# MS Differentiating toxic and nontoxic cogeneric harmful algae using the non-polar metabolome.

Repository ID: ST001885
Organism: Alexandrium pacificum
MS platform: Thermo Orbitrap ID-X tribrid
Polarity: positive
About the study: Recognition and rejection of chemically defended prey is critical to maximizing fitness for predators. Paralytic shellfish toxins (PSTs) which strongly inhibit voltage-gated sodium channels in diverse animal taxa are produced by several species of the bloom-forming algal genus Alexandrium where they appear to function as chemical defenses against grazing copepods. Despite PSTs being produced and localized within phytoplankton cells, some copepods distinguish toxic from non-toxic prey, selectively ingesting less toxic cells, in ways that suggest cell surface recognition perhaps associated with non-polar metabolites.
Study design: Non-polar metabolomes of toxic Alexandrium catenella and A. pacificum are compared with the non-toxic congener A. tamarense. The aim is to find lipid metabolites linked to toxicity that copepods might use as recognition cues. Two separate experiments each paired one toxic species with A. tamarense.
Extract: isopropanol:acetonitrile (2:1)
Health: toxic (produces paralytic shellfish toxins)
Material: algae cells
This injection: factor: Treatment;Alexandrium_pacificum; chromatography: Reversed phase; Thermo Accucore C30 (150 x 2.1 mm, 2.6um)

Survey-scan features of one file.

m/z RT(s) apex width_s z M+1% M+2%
658.541 253 1.8e6 9 1 47 -
764.544 253 1.1e6 4 1 54 -
560.467 253 1.1e6 4 1 41 -
633.449 253 6.7e5 4 1 53 -
664.551 253 6.6e5 6 1 43 -
826.619 253 5.7e5 9 - - -
635.465 254 2.8e6 7 1 39 -
700.551 254 8.0e5 9 - - -
576.499 255 1.9e6 5 1 38 10
1297.955 255 7.9e5 3 1 92 39
173.448 255 7.3e5 4 - - -
558.488 255 6.5e5 5 - - -
636.520 255 2.1e6 6 1 44 13
790.641 255 9.7e5 3 1 28 -
675.539 255 7.7e5 6 1 24 -
707.536 256 2.2e6 6 1 49 14
1271.940 256 1.8e6 5 - - -
587.467 256 1.7e6 4 - - -
285.242 256 7.8e5 5 - - -
1273.946 256 6.5e5 5 1 44 -
335.258 257 4.2e6 4 1 29 -
1347.971 257 3.3e6 5 1 117 51
645.488 257 3.2e6 4 1 43 8
609.449 257 3.2e6 6 1 40 9
714.588 257 2.1e6 4 1 43 13
802.619 257 1.7e6 4 1 53 19
784.630 257 1.5e6 5 1 64 23
625.552 257 1.4e6 4 1 33 -
638.608 257 1.1e6 5 1 51 -
924.692 257 7.9e5 6 - - -
753.468 257 6.5e5 5 1 41 -
775.533 257 3.5e6 4 1 55 14
632.525 257 1.7e6 6 - - -
648.520 257 1.3e6 3 1 56 -
569.456 257 1.1e6 4 1 34 -
1272.943 258 1.5e6 5 - - -
701.454 258 1.3e6 6 1 62 21
638.514 258 7.6e5 3 1 46 -
1343.016 258 6.8e5 4 1 90 45
798.609 258 6.6e5 3 1 78 -
778.560 258 6.2e5 6 1 46 -
750.603 258 5.6e5 6 1 65 -
768.635 258 3.6e6 4 1 36 11
690.507 258 3.0e6 4 1 42 10
652.571 258 1.3e6 7 1 26 -
810.573 258 1.2e6 4 1 51 -
724.532 258 7.3e5 4 - - -
600.520 258 6.2e5 3 - - -
827.599 258 6.1e5 4 - - -
975.638 258 5.6e5 5 1 93 -
1352.041 259 9.6e5 3 1 100 69
651.567 260 2.8e6 7 - - -
436.342 260 9.9e5 18 - - -
694.505 260 9.8e5 3 - - -
275.201 260 5.9e5 6 - - -
675.571 261 1.2e6 3 1 47 -
633.524 261 9.0e5 3 1 41 -
602.514 261 8.4e5 5 1 45 -
668.619 261 7.7e5 6 1 47 -
1397.987 261 5.8e5 3 1 103 -
588.466 261 3.1e6 4 1 48 -
828.635 261 2.3e6 4 1 64 -
689.586 261 6.6e5 3 1 59 -
804.577 261 5.9e5 3 1 71 -
778.619 261 5.5e5 5 - - -
534.452 262 1.7e6 12 1 47 -
1402.056 262 1.2e6 4 1 94 38
814.635 262 1.0e6 7 - - -
718.541 263 1.6e6 4 1 51 -
744.556 263 6.0e5 5 - - -
757.551 263 4.5e6 5 1 67 -
1448.003 263 4.2e6 4 1 99 53
695.504 263 2.8e6 5 1 63 -
895.685 263 2.6e6 4 1 30 -
677.583 263 1.8e6 6 1 45 -
800.619 263 1.3e6 5 - - -
311.237 263 9.0e5 4 - - -
762.573 263 8.3e5 6 - - -
756.556 263 8.0e5 6 - - -
708.520 263 6.4e5 5 1 58 -
439.462 263 6.4e5 5 - - -
1443.048 264 3.1e6 3 1 98 47
715.566 264 1.9e6 4 1 30 -
173.449 264 1.2e6 6 - - -
829.581 264 1.1e6 4 - - -
935.553 264 9.3e5 3 1 94 -
815.638 264 7.3e5 6 - - -
257.190 264 6.9e5 6 - - -
774.548 264 6.5e5 5 - - -
724.960 264 6.1e5 6 - - -
736.187 264 5.8e5 6 - - -
680.494 264 5.7e5 4 - - -
751.470 264 1.9e6 8 1 52 15
579.510 264 1.1e6 4 - - -
698.539 264 7.2e5 6 - - -
290.220 264 6.5e5 9 - - -
786.603 264 5.8e5 5 1 66 -
894.682 265 4.3e6 4 - - -
614.481 265 3.5e6 4 1 30 -
674.536 265 2.8e6 4 1 43 -
642.509 265 8.4e5 12 - - -
594.509 265 7.4e5 3 1 52 -
701.586 265 7.1e5 4 1 51 -
844.666 265 6.2e5 4 - - -
401.269 265 5.7e5 8 - - -
545.457 265 3.3e6 6 1 45 -
1297.956 265 2.1e6 6 1 86 44
1303.021 265 1.6e6 4 1 111 46
592.650 265 1.0e6 6 1 61 -
173.448 265 9.4e5 14 - - -
1016.755 265 9.3e5 6 1 83 35
540.535 265 6.0e5 7 - - -
563.467 266 3.9e6 6 1 32 -
635.572 266 8.8e5 4 - - -
965.600 266 6.2e5 3 - - -
636.576 266 6.1e5 4 - - -
1002.739 266 1.4e6 4 1 73 -
1325.003 266 1.4e6 4 1 81 45
677.619 266 1.2e6 4 1 48 -
761.677 267 4.7e6 6 1 55 13
605.525 267 2.9e6 10 1 43 12
733.645 267 1.6e6 5 1 41 16
960.692 267 9.7e5 4 1 60 -
1147.909 268 3.9e6 4 1 62 25
289.216 268 3.0e6 10 - - -
608.525 268 1.8e6 6 1 45 -
1180.021 268 1.3e6 4 1 73 -
627.507 268 1.1e6 4 1 37 -
594.509 268 1.0e6 4 - - -
566.478 268 9.8e5 6 1 46 -
679.491 268 9.7e5 9 - - -
335.258 268 8.7e5 6 - - -
650.583 268 8.3e5 4 1 38 -
679.562 268 8.0e5 5 1 48 -
1072.699 268 7.7e5 5 1 82 -
632.525 268 6.3e5 3 - - -
569.435 268 5.9e5 6 1 53 30
766.560 268 3.3e6 7 1 52 16
562.483 268 1.7e6 4 1 40 -
1174.956 268 1.3e6 5 1 69 39
604.530 268 1.0e6 5 1 35 -
626.536 268 9.6e5 7 - - -
618.546 268 7.0e5 4 - - -
601.423 268 6.5e5 4 1 45 -
596.525 268 6.3e5 2 - - -
825.549 269 3.0e6 3 1 50 12
771.573 269 1.3e6 6 - - -
603.535 269 1.0e6 4 1 45 34
1098.715 269 8.1e5 4 1 57 -
912.635 269 6.4e5 4 - - -
1202.003 269 5.6e5 4 1 62 -
661.480 269 4.4e6 3 1 47 -
846.609 269 1.4e6 4 1 65 -
662.536 269 1.4e6 3 1 38 -
775.549 269 9.9e5 5 1 46 -
685.480 269 9.5e5 3 1 64 -
797.531 269 9.1e5 4 1 61 -
1171.909 269 6.8e5 4 1 78 -
851.564 269 6.3e5 3 - - -
275.201 269 6.2e5 7 1 25 -
606.509 270 3.0e6 3 1 37 8
592.494 270 2.1e6 4 1 39 -
694.541 270 1.6e6 4 1 62 -
611.465 270 1.2e6 3 1 39 -
1197.924 270 1.1e6 4 1 76 50
597.449 270 1.0e6 3 1 45 -
896.640 270 8.9e5 5 1 65 -
639.498 270 8.6e5 3 1 49 -
684.556 270 6.0e5 4 - - -
673.480 270 5.8e5 5 - - -
814.619 270 2.1e6 3 1 46 -
704.525 270 1.2e6 2 - - -
772.574 270 1.2e6 4 1 60 -
794.582 270 1.0e6 5 - - -
872.603 270 1.0e6 2 1 71 -
678.509 270 8.6e5 3 - - -
922.786 270 5.8e5 2 - - -
848.770 270 5.7e5 7 1 57 -
542.514 270 5.6e5 3 - - -
922.677 270 5.6e5 4 1 85 -
668.525 271 3.4e6 5 1 40 14
640.530 271 2.9e6 4 1 38 -
651.439 271 2.2e6 7 1 47 -
369.352 271 1.5e6 6 - - -
1224.972 271 1.1e6 3 1 108 41
687.496 271 7.4e5 4 1 71 -
588.470 271 6.6e5 5 - - -
1221.924 271 3.4e6 4 1 92 38
631.540 271 2.6e6 7 - - -
725.518 271 8.1e5 5 - - -
616.494 271 7.3e5 6 1 38 -
569.456 272 1.2e6 6 1 48 -
173.449 272 6.6e5 6 - - -
850.617 272 2.8e6 5 1 48 16
750.586 272 2.6e6 6 1 50 -
1242.984 272 2.0e6 6 1 74 39
311.237 272 1.6e6 5 - - -
780.578 272 8.2e5 4 - - -
720.562 273 4.0e6 4 1 42 12
632.544 273 1.7e6 5 1 14 -
587.467 273 1.5e6 6 - - -
313.274 273 1.2e6 6 - - -
1363.060 273 8.5e5 3 1 78 58
849.591 273 7.6e5 3 - - -
676.599 273 6.9e5 9 - - -
848.588 274 7.6e5 4 - - -
536.467 274 6.4e5 4 1 35 -
653.523 274 7.3e5 7 - - -
674.516 275 8.9e5 4 1 31 -
424.451 275 2.7e6 5 1 31 -
756.598 275 1.3e6 4 1 45 -
790.559 275 7.4e5 5 1 31 -
921.574 275 6.9e5 4 - - -
972.692 275 6.8e5 4 1 56 -
618.509 275 6.0e5 9 - - -
339.289 276 9.5e5 3 1 21 -
736.609 276 7.4e5 4 1 53 -
703.452 276 6.3e5 7 - - -
610.184 276 2.0e6 4 1 36 31
774.609 276 1.0e6 4 1 42 -
706.541 276 1.0e6 4 1 50 -
780.635 277 7.8e5 8 1 59 13
1273.956 277 7.3e5 3 1 88 43
754.619 277 4.4e6 5 1 43 14
661.480 277 3.1e6 6 1 35 11
1129.685 277 3.0e6 5 1 75 30
684.556 277 1.8e6 6 1 51 10
800.661 277 6.9e5 4 1 53 -
900.671 277 6.5e5 5 - - -
901.675 277 5.9e5 4 1 33 -
830.593 278 9.4e5 6 1 76 -
858.624 278 6.2e5 6 1 56 -
784.588 279 1.4e6 4 1 51 14
761.512 279 1.1e6 5 1 46 11
806.614 280 1.9e6 5 1 54 16
660.556 280 8.0e5 5 1 50 -
759.567 280 7.4e5 5 1 50 -
959.680 281 8.6e5 7 1 32 -
1004.755 281 6.6e5 4 1 75 23
637.480 281 1.3e6 5 1 36 7
450.467 281 1.1e6 4 1 28 -
1028.755 281 1.0e6 7 1 70 27
958.734 281 8.8e5 8 1 61 23
1042.771 281 7.9e5 7 1 66 -
934.677 281 7.2e5 5 1 64 22
986.708 281 6.5e5 7 1 78 28
550.629 282 4.0e6 4 1 39 7
707.703 282 2.0e6 8 1 49 13
586.519 282 4.0e6 5 1 42 11
626.512 282 1.8e6 4 1 45 9
958.677 282 1.2e6 7 - - -
649.588 282 6.0e5 4 1 38 -
1054.653 283 3.9e6 7 1 69 25
749.677 283 2.5e6 6 1 45 12
1047.877 284 4.4e6 3 1 75 26
949.605 284 1.8e6 4 1 66 25
495.441 284 7.2e5 4 1 52 -
530.478 284 1.3e6 4 1 29 -
607.491 284 6.1e5 4 1 56 -
602.481 285 1.3e6 5 1 38 18
987.904 285 8.4e5 3 1 66 -
647.539 285 8.3e5 4 1 46 -
689.586 285 6.6e5 4 1 41 -
775.692 285 4.0e6 6 1 48 11
475.460 285 1.3e6 6 1 34 -
780.575 286 2.5e6 6 1 48 9
1123.909 286 7.8e5 3 1 92 46
498.536 286 3.6e6 6 1 38 7
526.567 286 1.5e6 6 1 31 -
993.053 286 1.1e6 4 1 60 25
880.666 287 4.5e6 4 1 53 23
772.594 287 1.7e6 4 1 38 11
693.506 287 1.5e6 5 1 49 12
716.583 287 1.2e6 6 1 64 15
497.515 287 1.1e6 6 1 46 -
1139.966 287 1.0e6 3 1 52 27
1063.935 287 8.6e5 4 1 90 29
1041.953 287 2.9e6 3 1 79 23
1117.985 287 2.8e6 4 1 87 37
843.755 287 2.4e6 5 1 54 15
1199.940 287 2.3e6 4 1 73 33
665.514 287 1.6e6 5 - - -
666.518 287 1.1e6 3 1 18 -
647.504 287 9.0e5 3 1 48 -
1352.003 287 6.8e5 4 1 95 56
898.656 287 5.9e5 7 1 80 -
589.483 288 3.4e6 4 1 38 9
634.541 288 2.2e6 6 1 42 12
1275.971 288 1.8e6 4 1 103 44
571.472 288 1.7e6 4 1 44 15
337.274 288 1.1e6 4 1 19 -
313.274 288 9.7e5 3 1 23 -
721.645 288 8.5e5 5 1 45 -
709.552 288 5.7e5 5 - - -
627.439 288 5.7e5 4 1 35 -
703.470 288 5.6e5 6 1 57 -
618.509 288 1.2e6 5 1 43 -
931.964 289 7.7e5 3 1 73 -
1067.969 290 6.7e5 4 1 70 -
1779.374 290 6.3e5 3 1 83 -
566.598 290 3.6e6 4 1 35 8
580.614 290 2.3e6 4 1 33 6
1225.956 290 1.7e6 4 1 83 40
1268.956 290 9.9e5 4 1 90 57
597.488 290 9.4e5 5 - - -
1344.987 290 9.2e5 4 1 103 75
1301.987 290 9.0e5 3 1 74 30
619.541 290 6.1e5 6 1 46 -
778.590 291 4.2e6 5 1 61 18
736.543 291 3.0e6 6 1 50 11
615.498 291 1.7e6 5 1 47 10
1141.940 291 1.6e6 4 1 111 42
707.491 291 1.2e6 6 - - -
1102.849 291 9.6e5 4 1 72 30
840.587 291 7.9e5 4 1 50 35
524.551 291 6.5e5 4 1 45 -
1427.021 291 3.7e6 4 1 91 43
660.556 291 2.7e6 6 1 45 10
1370.958 291 2.4e6 4 1 87 46
1294.972 291 2.4e6 3 1 57 37
173.449 291 6.1e5 3 - - -
598.491 291 6.0e5 4 - - -
685.436 292 1.5e6 5 1 45 -
1251.972 292 1.4e6 4 1 95 43
1299.927 292 9.1e5 3 1 93 35
808.630 292 4.4e6 4 1 55 14
702.567 292 1.0e6 4 1 55 -
934.677 292 7.4e5 4 1 50 -
722.527 292 5.7e5 6 1 53 -
813.585 293 1.0e6 4 1 52 -
786.603 294 1.8e6 4 1 53 18
763.527 294 1.8e6 4 1 59 14
737.512 294 8.4e5 5 - - -
856.609 294 7.6e5 4 1 50 20
926.687 294 5.8e5 5 - - -
732.556 295 3.3e6 5 1 48 15
814.619 295 9.2e5 3 1 54 -
540.499 295 7.7e5 4 1 36 -
644.561 296 1.2e6 5 1 45 12
586.483 296 7.5e5 9 - - -
961.696 296 5.8e5 7 - - -
587.478 296 5.6e5 4 1 41 -
565.423 296 2.4e6 4 1 32 8
1030.771 296 6.6e5 8 1 92 -
492.405 297 7.0e5 18 1 32 -
633.507 297 6.3e5 8 - - -
644.525 297 1.9e6 6 1 48 9
588.520 297 1.1e6 5 1 38 -
593.475 297 9.4e5 5 1 32 -
960.692 297 7.9e5 7 - - -
694.541 297 7.6e5 5 1 42 14
1068.786 297 7.2e5 4 1 80 33
778.560 297 6.6e5 6 1 36 -
553.483 297 6.5e5 4 1 29 -
1012.724 297 6.4e5 5 1 67 -
587.465 298 3.0e6 4 1 42 9
436.342 298 1.6e6 18 - - -
984.692 298 1.3e6 5 1 67 18
1054.771 298 1.1e6 4 1 78 26
1151.940 298 7.7e5 4 1 84 34
416.373 298 6.3e5 18 - - -
649.480 298 5.9e5 5 1 34 -
780.575 298 5.7e5 6 1 49 -
547.472 298 7.1e5 4 1 46 -
392.288 298 6.6e5 14 - - -
479.493 300 3.1e6 5 1 36 7
566.598 300 1.6e6 6 1 40 10
670.541 300 1.2e6 5 1 41 8
580.614 300 9.8e5 6 - - -
786.646 300 7.3e5 5 1 59 -
806.591 300 3.7e6 4 1 49 11
804.575 300 1.2e6 5 1 49 -
748.664 300 1.0e6 4 1 22 -
639.498 300 6.5e5 5 1 52 -
964.666 301 7.8e5 17 - - -
710.572 301 3.0e6 6 1 48 11
684.556 301 2.8e6 8 1 50 12
666.640 301 8.8e5 4 1 41 -
926.687 302 6.0e5 6 1 67 -
760.588 303 5.7e5 6 1 61 18
597.487 303 6.3e5 2 - - -
732.556 304 2.7e6 6 1 55 14
944.719 304 8.1e5 8 1 71 27
1275.971 304 6.3e5 3 1 90 -
692.619 304 1.9e6 4 1 53 10
622.541 304 1.1e6 4 1 34 -
650.572 304 1.1e6 4 1 41 -
630.546 305 3.9e6 7 1 48 -
287.201 305 3.4e6 7 1 25 -
615.498 305 2.4e6 4 1 39 -
478.389 305 1.6e6 18 1 30 -
706.635 305 1.5e6 4 1 52 16
313.274 305 1.2e6 5 1 25 -
597.488 305 1.1e6 3 1 40 -
628.551 305 7.6e5 4 1 29 -
902.687 305 6.7e5 6 1 69 24
705.468 305 6.1e5 5 - - -
660.556 306 3.9e6 6 1 45 -
1251.971 306 2.3e6 4 1 96 41
644.561 306 1.5e6 7 1 47 13
